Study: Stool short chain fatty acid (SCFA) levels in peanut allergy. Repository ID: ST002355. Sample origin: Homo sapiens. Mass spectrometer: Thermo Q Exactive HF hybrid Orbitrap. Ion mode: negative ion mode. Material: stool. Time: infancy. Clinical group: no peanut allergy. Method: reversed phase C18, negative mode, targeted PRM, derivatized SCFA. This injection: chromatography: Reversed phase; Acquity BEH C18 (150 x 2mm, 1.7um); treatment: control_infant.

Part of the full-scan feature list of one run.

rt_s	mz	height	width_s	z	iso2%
248	437.8147	7.5e3	2	-	-
248	369.9062	2.3e4	31	-	-
248	235.9903	2.3e4	10	-	-
248	255.8224	1.9e4	18	-	-
248	257.8195	1.8e4	13	-	-
248	271.9023	9.5e3	3	-	-
248	262.9209	9.3e3	3	-	-
248	303.9326	8.9e3	4	-	-
248	156.9151	8.1e3	3	-	-
249	319.8898	1.3e4	10	-	-
249	226.9008	1.2e4	15	-	-
249	207.9843	1.6e4	13	-	-
249	315.8643	1.6e4	43	-	-
249	181.0159	1.1e4	9	-	-
249	247.8851	8.3e3	3	-	-
250	193.9264	1.8e4	15	-	-
250	327.8976	1.3e4	26	-	-
250	242.8762	7.5e3	11	-	-
250	231.8539	6.4e3	3	-	-
250	157.8623	2.3e4	12	-	-
250	267.8485	2.1e4	30	-	-
250	325.9070	1.5e4	18	-	-
250	286.9127	1.4e4	42	-	-
250	166.0139	1.1e4	4	-	-
250	167.8361	1.1e4	25	-	-
250	402.8995	1.1e4	54	-	-
250	366.8882	9.4e3	5	-	-
250	222.9063	7.4e3	4	-	-
250	300.9098	7.2e3	3	-	-
250	396.8827	7.2e3	5	-	-
250	216.8694	6.8e3	2	-	-
250	398.8873	2.5e4	16	-	-
250	213.8731	1.8e4	14	-	-
250	181.9372	1.6e4	39	-	-
250	410.8433	9.3e3	1	-	-
250	203.8442	8.8e3	6	-	-
250	236.1042	8.5e3	5	-	-
250	169.0501	7.9e3	3	-	-
250	188.9488	7.7e3	3	-	-
250	199.0585	6.6e3	2	-	-
250	243.0106	6.2e3	5	-	-
251	292.9094	2.7e4	52	-	-
251	411.8944	2.3e4	28	-	-
251	287.9062	2.1e4	32	-	-
251	235.9626	1.9e4	30	-	-
251	277.9146	1.8e4	56	-	-
251	267.8873	1.3e4	23	-	-
251	460.8580	1.2e4	15	-	-
251	394.8424	1.1e4	6	-	-
251	187.0972	1.0e4	4	-	-
251	309.8948	1.0e4	3	-	-
251	236.9123	9.6e3	10	-	-
251	466.8749	7.6e3	3	-	-
251	161.9251	7.4e3	2	-	-
251	301.8785	6.8e3	7	-	-
251	265.9281	6.6e3	3	-	-
251	389.8923	7.4e3	5	-	-
251	263.9141	7.1e3	5	-	-
251	323.9388	6.8e3	3	-	-
251	321.9044	1.4e4	29	-	-
252	287.9132	8.8e3	30	-	-
252	211.9080	8.5e3	6	-	-
252	222.9617	6.1e3	3	-	-
252	282.9542	1.6e4	65	-	-
252	202.9608	1.0e4	48	-	-
253	377.8582	1.4e4	29	-	-
253	281.8553	9.6e3	6	-	-
253	341.8667	9.0e3	2	-	-
253	374.8472	7.5e3	4	-	-
253	247.9627	1.6e4	37	-	-
253	303.9504	1.4e4	25	-	-
253	351.9014	1.3e4	51	-	-
253	420.9077	9.5e3	5	-	-
253	297.9199	8.8e3	3	-	-
253	226.8978	8.5e3	5	-	-
253	486.8343	8.2e3	4	-	-
253	178.9937	7.0e3	7	-	-
254	405.8768	2.3e4	19	-	-
254	291.8656	1.6e4	34	-	-
254	218.9634	9.1e3	8	-	-
254	209.9292	8.0e3	13	-	-
254	481.8776	7.3e3	3	-	-
254	197.0429	6.8e3	5	-	-
254	407.8729	1.2e4	32	-	-
254	264.9142	7.7e3	4	-	-
254	266.9096	1.0e4	5	-	-
254	155.0706	8.1e3	2	-	-
254	442.8948	7.0e3	3	-	-
254	164.0347	6.8e3	4	-	-
255	169.0865	9.3e3	22	-	-
255	174.9141	2.5e4	8	-	-
255	235.8618	2.3e4	12	-	-
255	339.9121	2.0e4	2	-	-
255	417.9259	1.3e4	28	-	-
255	495.8471	1.2e4	53	-	-
255	281.9146	7.3e3	3	-	-
255	353.8570	1.1e4	7	-	-
255	354.8964	1.1e4	30	-	-
255	169.8332	6.6e3	2	-	-
255	277.9371	6.3e3	5	-	-
255	165.0187	7.3e3	6	-	-
255	203.8442	6.3e3	2	-	-
256	271.9023	8.0e3	8	-	-
256	323.9387	6.7e3	3	-	-
256	200.8805	6.5e3	2	-	-
256	228.9637	6.4e3	7	-	-
256	411.8556	9.8e3	42	-	-
256	166.0138	9.3e3	3	-	-
256	222.9062	9.2e3	5	-	-
256	393.8503	7.3e3	7	-	-
256	363.9057	5.5e3	2	-	-
257	369.8614	2.0e4	28	-	-
257	215.9264	6.6e3	2	-	-
257	387.8766	7.1e3	5	-	-
257	333.8781	6.6e3	3	-	-
257	174.9972	2.3e4	3	-	-
257	235.9914	2.0e4	3	-	-
257	207.9851	1.2e4	3	-	-
257	181.0165	1.1e4	3	-	-
257	192.9707	1.1e4	26	-	-
257	274.8594	8.6e3	2	-	-
257	161.9251	7.7e3	3	-	-
257	153.9325	7.6e3	6	-	-
257	223.9181	6.5e3	4	-	-
257	243.0119	6.2e3	2	-	-
257	344.9797	6.1e3	4	-	-
257	343.8677	2.4e4	69	-	-
257	228.9603	1.1e4	21	-	-
257	345.8648	9.6e3	12	-	-
257	352.9200	7.0e3	2	-	-
257	401.9264	7.0e3	2	-	-
257	198.0790	6.8e3	4	-	-
258	180.8122	7.2e3	2	-	-
258	187.9341	6.2e3	2	-	-
258	433.8376	5.8e3	5	-	-
258	226.8978	5.7e3	3	-	-
258	369.9224	1.4e4	32	-	-
258	154.9275	5.8e3	2	-	-
258	189.0166	5.6e3	3	-	-
258	174.9149	2.4e4	3	-	-
258	305.9181	2.0e4	72	-	-
258	156.9151	8.8e3	8	-	-
258	236.9124	8.5e3	10	-	-
258	326.8802	6.7e3	4	-	-
258	192.8901	6.3e3	2	-	-
259	191.1074	9.2e3	39	-	-
259	338.1114	1.0e4	3	-	-
259	188.9490	7.7e3	7	-	-
259	281.9146	5.8e3	3	-	-
259	328.8954	1.5e4	63	-	-
259	166.0134	8.5e3	2	-	-
259	429.8604	1.3e4	67	-	-
259	423.8435	8.8e3	4	-	-
259	303.9325	8.5e3	8	-	-
259	219.8454	6.9e3	4	-	-
259	174.9334	6.7e3	4	-	-
260	301.9348	2.1e4	41	-	-
260	316.8879	1.6e4	88	-	-
260	189.0529	9.6e3	28	-	-
260	237.8974	7.9e3	2	-	-
260	234.7617	7.2e3	1	-	-
260	332.9226	7.1e3	9	-	-
260	184.8968	7.0e3	3	-	-
260	437.8491	2.2e4	68	-	-
260	489.8719	8.7e3	40	-	-
260	420.9077	7.1e3	3	-	-
260	250.8844	6.5e3	3	-	-
260	345.8947	6.4e3	4	-	-
260	166.0130	7.9e3	6	-	-
260	222.9196	6.8e3	3	-	-
260	434.8744	6.2e3	3	-	-
261	363.8895	1.0e4	27	-	-
261	163.0394	9.1e3	16	-	-
261	353.8575	7.7e3	4	-	-
261	423.8503	6.8e3	2	-	-
261	171.9406	6.0e3	2	-	-
261	401.9264	5.7e3	2	-	-
261	385.9399	5.6e3	2	-	-
261	184.0247	5.0e3	3	-	-
261	174.9969	2.4e4	5	-	-
261	279.9552	2.2e4	54	-	-
261	399.9206	2.1e4	91	-	-
261	207.9845	1.3e4	7	-	-
261	187.9341	7.3e3	13	-	-
261	243.0111	6.7e3	3	-	-
261	235.9910	2.2e4	5	-	-
261	181.0160	1.2e4	8	-	-
261	155.0707	8.5e3	3	-	-
261	185.0427	6.8e3	17	-	-
261	179.9023	6.2e3	3	-	-
262	286.9703	2.4e4	89	-	-
262	341.9063	9.9e3	5	-	-
262	234.7617	7.4e3	7	-	-
262	211.9080	6.9e3	5	-	-
262	242.8763	6.5e3	7	-	-
262	281.0897	6.5e3	2	-	-
262	324.9431	6.3e3	4	-	-
262	164.0348	6.2e3	2	-	-
262	315.9504	5.8e3	4	-	-
262	411.8821	5.1e3	2	-	-
262	339.9124	1.6e4	8	-	-
262	228.9030	1.1e4	30	-	-
262	292.8707	5.6e3	2	-	-
262	442.8948	6.7e3	2	-	-
263	360.9751	8.0e3	5	-	-
263	340.8601	6.4e3	3	-	-
263	230.9001	6.4e3	2	-	-
263	294.9153	6.3e3	4	-	-
263	218.9634	5.3e3	5	-	-
263	199.0586	1.0e4	37	-	-
263	300.9197	8.8e3	13	-	-
263	237.8977	7.0e3	2	-	-
263	323.9388	7.0e3	4	-	-
263	154.9275	6.5e3	4	-	-
263	244.9398	9.7e3	69	-	-
264	234.9343	1.1e4	36	-	-
264	353.8572	1.1e4	6	-	-
264	483.8551	8.4e3	4	-	-
264	207.9759	6.2e3	3	-	-
264	369.8444	5.9e3	3	-	-
264	318.9527	5.8e3	3	-	-
264	218.9703	1.0e4	22	-	-
264	239.0150	9.9e3	51	-	-
264	337.8947	7.7e3	3	-	-
264	199.0973	5.9e3	3	-	-
264	282.8802	8.8e3	19	-	-
264	226.9113	7.7e3	3	-	-
264	182.9881	6.7e3	3	-	-
264	486.8339	5.9e3	2	-	-
265	223.9022	1.5e4	29	-	-
265	343.8942	9.6e3	23	-	-
265	158.0145	8.5e3	57	-	-
265	240.9031	6.4e3	6	-	-
265	222.9837	1.3e4	37	-	-
265	230.7664	1.0e4	43	-	-
265	255.9221	6.7e3	2	-	-
265	308.9125	6.2e3	3	-	-
265	237.8881	5.8e3	2	-	-
265	356.9415	5.6e3	3	-	-
265	437.8147	5.1e3	3	-	-
265	226.9005	9.0e3	5	-	-
265	438.8747	7.4e3	6	-	-
265	384.8757	7.0e3	2	-	-
265	283.9546	5.3e3	2	-	-
265	190.9042	5.1e3	4	-	-
266	174.9143	2.4e4	7	-	-
266	180.9294	1.2e4	23	-	-
266	278.9715	7.8e3	7	-	-
266	264.9289	5.3e3	7	-	-
266	199.8993	2.7e4	4	-	-
266	235.8619	2.2e4	8	-	-
266	484.8352	6.9e3	6	-	-
266	303.9324	6.4e3	2	-	-
266	435.8948	6.1e3	2	-	-
266	216.9666	1.3e4	33	-	-
266	301.8784	6.7e3	2	-	-
266	250.8844	6.7e3	2	-	-
266	203.8442	6.4e3	4	-	-
266	394.8425	6.2e3	4	-	-
266	339.8852	1.4e4	51	-	-
266	196.9467	9.9e3	35	-	-
266	271.9248	9.3e3	6	-	-
266	186.8877	8.9e3	3	-	-
266	288.9151	5.8e3	4	-	-
267	366.8881	1.1e4	20	-	-
267	389.8924	9.0e3	57	-	-
267	401.8832	7.7e3	3	-	-
267	267.9092	7.0e3	5	-	-
267	166.0138	1.1e4	8	-	-
267	222.9062	7.6e3	4	-	-
267	274.9608	7.4e3	2	-	-
267	362.9417	6.1e3	2	-	-
267	442.8951	6.0e3	2	-	-
267	159.8594	4.6e3	2	-	-
267	180.9121	9.3e3	67	-	-
267	305.8612	7.6e3	19	-	-
267	210.9296	5.7e3	1	-	-
267	270.9490	5.6e3	5	-	-
267	195.9274	5.6e3	3	-	-
267	360.9750	8.2e3	18	-	-
267	271.9023	6.9e3	14	-	-
267	278.8537	6.9e3	7	-	-
267	422.9456	5.3e3	2	-	-
268	199.8994	2.3e4	2	-	-
268	168.9055	9.8e3	21	-	-
268	189.0166	6.9e3	3	-	-
268	297.8276	6.7e3	5	-	-
268	332.9327	6.3e3	12	-	-
268	247.8851	5.4e3	2	-	-
268	185.0064	1.0e4	41	-	-
268	231.8714	8.3e3	3	-	-
268	228.9942	8.3e3	29	-	-
268	483.8550	8.6e3	12	-	-
268	323.9389	8.1e3	2	-	-
268	199.0974	7.0e3	3	-	-
268	301.0311	1.1e4	25	-	-
268	365.8898	1.1e4	1	-	-
268	277.9371	6.9e3	7	-	-
268	329.8392	6.6e3	3	-	-
268	211.9080	5.8e3	3	-	-
268	151.0118	5.7e3	6	-	-
269	224.9135	1.5e4	68	-	-
269	154.9275	7.3e3	7	-	-
269	180.9308	6.0e3	2	-	-
269	174.9335	5.9e3	3	-	-
269	332.8974	5.1e3	2	-	-
269	207.9844	1.1e4	7	-	-
269	355.8560	1.1e4	48	-	-
269	215.9265	7.6e3	10	-	-
269	150.9337	6.8e3	4	-	-
269	363.8765	6.6e3	4	-	-
269	235.9906	2.2e4	7	-	-
269	292.9872	1.9e4	70	-	-
269	188.9488	6.6e3	7	-	-
269	243.0109	6.4e3	9	-	-
269	434.8745	5.8e3	6	-	-
270	174.9967	2.3e4	7	-	-
270	184.9183	2.1e4	74	-	-
270	181.0159	1.2e4	8	-	-
270	174.0016	1.1e4	20	-	-
270	344.9797	7.1e3	21	-	-
270	384.8757	5.9e3	3	-	-
270	199.8993	2.0e4	2	-	-
270	316.9066	1.1e4	61	-	-
270	166.0132	1.0e4	4	-	-
270	353.8570	8.5e3	3	-	-
270	162.9818	6.4e3	6	-	-
270	438.8747	6.2e3	2	-	-
270	219.9312	1.8e4	44	-	-
270	289.0243	1.5e4	3	-	-
270	168.0021	1.1e4	20	-	-
270	178.9937	8.8e3	24	-	-
270	225.0077	8.3e3	2	-	-
270	272.9547	1.0e4	42	-	-
270	394.8426	6.3e3	5	-	-
271	169.8332	5.6e3	4	-	-
271	201.8949	5.0e3	2	-	-
271	204.9665	1.7e4	87	-	-
271	182.9881	7.0e3	5	-	-
271	308.9124	6.6e3	2	-	-
271	274.9607	5.9e3	10	-	-
271	210.9295	5.6e3	3	-	-
271	211.9143	5.7e3	7	-	-
271	208.9735	5.6e3	3	-	-
271	237.0629	7.7e3	3	-	-
271	223.9180	7.7e3	6	-	-
271	218.9634	6.4e3	18	-	-
271	237.8881	5.9e3	3	-	-
271	250.8844	5.7e3	7	-	-
271	456.8796	4.9e3	2	-	-
272	266.0900	1.7e4	4	-	-
272	199.8991	1.6e4	1	-	-
272	166.0138	1.0e4	7	-	-
272	475.8607	6.1e3	5	-	-
272	158.8924	7.6e3	28	-	-
272	277.9371	6.5e3	8	-	-
272	159.8861	6.5e3	3	-	-
272	327.8601	4.8e3	2	-	-
272	283.9297	1.2e4	37	-	-
272	237.8977	7.8e3	18	-	-
272	284.9548	7.0e3	7	-	-
272	242.8760	6.0e3	8	-	-
272	174.9334	5.4e3	4	-	-
272	301.8783	5.2e3	2	-	-
272	180.9291	1.1e4	7	-	-
272	210.9369	8.2e3	34	-	-
272	161.8934	7.6e3	6	-	-
273	174.9140	2.3e4	5	-	-
273	235.8611	2.1e4	5	-	-
273	160.8414	1.6e4	46	-	-
273	256.9373	6.6e3	3	-	-
273	151.0117	5.6e3	2	-	-
273	190.9042	5.5e3	7	-	-
273	164.8355	5.1e3	4	-	-
273	329.8389	4.6e3	2	-	-
273	293.0615	1.6e4	4	-	-
273	384.8756	6.6e3	3	-	-
273	288.9013	5.5e3	3	-	-
274	324.9086	7.1e3	4	-	-
274	208.9533	5.7e3	3	-	-
274	437.9099	5.5e3	4	-	-
274	160.9147	5.0e3	2	-	-
274	233.0432	5.0e3	2	-	-
274	297.8277	4.8e3	2	-	-
274	282.8802	7.6e3	7	-	-
274	271.9248	6.5e3	9	-	-
274	475.8605	6.2e3	3	-	-
274	195.9068	5.9e3	3	-	-
274	194.9884	1.1e4	34	-	-
274	226.9008	1.0e4	25	-	-
274	180.8130	7.2e3	3	-	-
274	171.9405	7.0e3	12	-	-
274	219.8454	6.1e3	5	-	-
275	354.9579	1.2e4	30	-	-
275	244.8883	6.9e3	19	-	-
275	154.9229	6.3e3	2	-	-
275	401.8832	5.8e3	3	-	-
275	226.8978	5.8e3	5	-	-
275	344.8225	4.7e3	3	-	-
275	174.9150	2.2e4	3	-	-
